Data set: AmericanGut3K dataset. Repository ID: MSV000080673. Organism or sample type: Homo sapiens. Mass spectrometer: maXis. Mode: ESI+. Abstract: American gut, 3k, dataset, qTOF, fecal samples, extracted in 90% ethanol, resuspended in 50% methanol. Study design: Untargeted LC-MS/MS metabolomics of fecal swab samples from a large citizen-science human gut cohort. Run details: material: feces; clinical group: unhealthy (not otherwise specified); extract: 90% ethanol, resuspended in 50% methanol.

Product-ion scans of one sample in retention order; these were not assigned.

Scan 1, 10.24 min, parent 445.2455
mass	Rel. Int.
445.242	100
443.293	20
190.908	8
399.209	7
295.184	7
399.243	7
350.239	6
292.285	6
419.969	6
341.211	5
371.223	5
165.035	5
357.186	5
442.987	5

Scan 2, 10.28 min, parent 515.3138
mass	Rel. Int.
513.339	100
265.264	86
513.499	81
104.991	77
289.061	77
457.339	77
513.242	74
226.945	70
387.208	65
133.026	63
180.114	63
190.904	58
209.077	58
165.099	56

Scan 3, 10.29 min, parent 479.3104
mass	Rel. Int.
440.451	100
174.042	94
341.022	91
100.989	80
465.330	80
414.274	74
98.985	60
477.257	57
289.119	54
353.270	51
253.287	49
311.135	49
107.087	46

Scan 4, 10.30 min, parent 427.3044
mass	Rel. Int.
427.304	100
90.979	8
281.133	8
384.159	6
425.301	6
384.008	6
413.260	6
237.078	6
258.941	6
179.109	6
189.099	6
261.065	6
158.968	5
165.088	4

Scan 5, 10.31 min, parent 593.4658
mass	Rel. Int.
593.467	100
590.361	14
590.520	13
310.318	12
591.370	12
90.975	10
203.090	10
288.948	10
591.501	10
173.136	9
222.955	9
201.844	9
347.288	9
480.338	9

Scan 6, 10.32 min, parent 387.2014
mass	Rel. Int.
387.201	100
385.259	39
342.200	17
351.108	6
384.123	6
90.978	5
81.071	5
385.390	4
341.277	4
348.985	4
267.114	4
283.151	4
89.061	4
218.038	4

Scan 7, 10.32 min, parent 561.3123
mass	Rel. Int.
559.386	100
559.512	47
263.238	14
515.320	13
457.286	9
559.260	9
229.130	7
360.023	7
124.123	6
559.137	5
274.999	5
350.190	5
190.971	4
256.136	4

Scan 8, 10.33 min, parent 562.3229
mass	Rel. Int.
559.376	100
562.324	45
560.379	41
560.515	31
515.316	20
559.508	18
310.316	16
559.873	12
516.327	11
479.329	10
340.310	10
309.164	9
282.279	8
519.005	7

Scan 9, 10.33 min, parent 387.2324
mass	Rel. Int.
385.255	100
385.286	57
341.173	27
341.205	27
341.901	27
157.104	23
89.039	18
343.967	17
283.152	16
342.202	15
339.335	15
251.011	13
343.205	11

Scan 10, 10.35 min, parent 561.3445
mass	Rel. Int.
559.381	100
559.521	27
516.330	8
457.289	7
183.060	6
374.962	6
114.072	5
478.993	5
427.269	5
484.288	4
446.967	4
469.311	4
479.562	4
165.129	4

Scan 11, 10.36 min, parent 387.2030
mass	Rel. Int.
387.199	100
385.264	31
341.194	14
371.222	10
385.075	8
218.914	7
82.943	5
325.063	5
229.167	5
385.146	4
345.003	4
239.019	4
342.197	3

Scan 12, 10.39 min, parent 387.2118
mass	Rel. Int.
385.257	100
341.189	77
385.213	38
221.036	29
310.256	28
189.002	27
231.818	25
335.293	23
123.116	21
305.993	21
330.334	20
284.164	18
371.228	16

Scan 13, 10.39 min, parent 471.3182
mass	Rel. Int.
468.255	100
149.133	94
308.874	89
249.113	80
412.304	77
469.231	74
234.905	66
349.179	63
229.213	60
175.113	57
410.175	57
406.962	54
428.875	54
423.333	49

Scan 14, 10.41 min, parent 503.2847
mass	Rel. Int.
503.283	100
501.339	10
457.280	9
140.072	7
235.985	5
500.366	4
501.384	4
501.198	3
415.223	3
329.241	3
458.189	3
449.144	3
369.232	3
436.965	3

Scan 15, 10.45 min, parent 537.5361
mass	Rel. Int.
282.281	100
537.539	68
283.285	23
299.307	23
281.296	21
300.312	4
310.315	2
535.321	2

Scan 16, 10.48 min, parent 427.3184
mass	Rel. Int.
90.979	100
334.958	57
83.084	56
380.304	47
165.088	44
384.953	41
177.093	40
405.919	40
125.095	37
425.382	37
329.237	36
425.198	31
181.081	30
219.137	29

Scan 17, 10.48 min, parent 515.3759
mass	Rel. Int.
471.302	100
450.998	92
232.122	83
467.365	83
513.343	83
513.499	79
177.115	73
512.504	62
479.318	58
387.187	54
148.039	52
498.065	52
98.983	50
108.071	50

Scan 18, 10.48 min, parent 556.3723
mass	Rel. Int.
556.368	100
554.426	95
553.836	34
87.040	33
554.379	33
553.340	28
106.954	25
327.201	23
124.093	21
131.986	21
163.081	21
80.948	20
554.827	20
515.612	19

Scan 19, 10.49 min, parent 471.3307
mass	Rel. Int.
471.330	100
469.338	9
80.944	8
469.449	7
204.994	7
405.114	7
468.979	7
147.120	6
268.999	6
468.426	6
89.059	6
469.236	6
434.962	5
158.025	5

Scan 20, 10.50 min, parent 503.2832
mass	Rel. Int.
503.282	100
501.328	14
457.277	11
500.358	8
399.245	6
169.208	5
411.270	5
417.399	5
455.305	4
353.225	4
89.063	4
446.233	4
501.376	4
447.262	3

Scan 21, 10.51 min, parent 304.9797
mass	Rel. Int.
303.151	100
167.141	64
249.105	55
303.192	53
303.305	45
285.051	41
282.892	34
